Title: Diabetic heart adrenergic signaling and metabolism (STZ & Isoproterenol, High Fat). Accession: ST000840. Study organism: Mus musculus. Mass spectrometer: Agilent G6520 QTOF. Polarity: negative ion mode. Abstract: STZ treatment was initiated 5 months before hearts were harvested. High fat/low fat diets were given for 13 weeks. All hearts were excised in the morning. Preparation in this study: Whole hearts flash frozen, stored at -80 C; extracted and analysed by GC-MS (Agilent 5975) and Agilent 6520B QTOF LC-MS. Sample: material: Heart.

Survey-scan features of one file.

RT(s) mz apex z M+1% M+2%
11 635.186 8.3e2 - - -
14 265.133 7.3e2 - - -
19 248.961 1.2e3 - - -
19 991.916 1.1e3 - - -
20 262.990 8.9e2 - - -
20 265.131 7.8e2 - - -
20 330.956 7.6e2 - - -
22 257.910 1.2e3 - - -
22 198.941 9.9e2 - - -
22 130.984 6.6e2 - - -
23 193.043 1.2e3 - - -
24 196.890 1.0e3 - - -
24 332.898 6.7e2 - - -
26 288.898 7.8e2 - - -
28 176.888 9.3e2 - - -
29 234.907 8.4e2 - - -
29 314.887 7.3e2 - - -
29 272.088 6.9e2 - - -
30 262.996 9.7e2 - - -
30 288.893 9.4e2 - - -
30 345.074 9.2e2 - - -
30 444.112 8.2e2 - - -
30 138.933 6.4e2 - - -
31 259.908 7.0e2 - - -
33 265.014 7.6e2 - - -
34 280.966 7.8e2 - - -
35 280.971 7.1e2 - - -
36 329.078 7.2e2 - - -
37 138.934 8.7e2 - - -
38 176.888 1.1e3 - - -
39 198.943 9.9e2 - - -
39 233.909 7.7e2 - - -
39 134.963 7.3e2 - - -
40 196.892 1.0e3 - - -
40 265.011 9.1e2 - - -
41 257.910 1.0e3 - - -
41 110.992 9.0e2 - - -
43 157.112 7.3e2 - - -
43 291.085 7.3e2 - - -
44 345.069 9.2e2 - - -
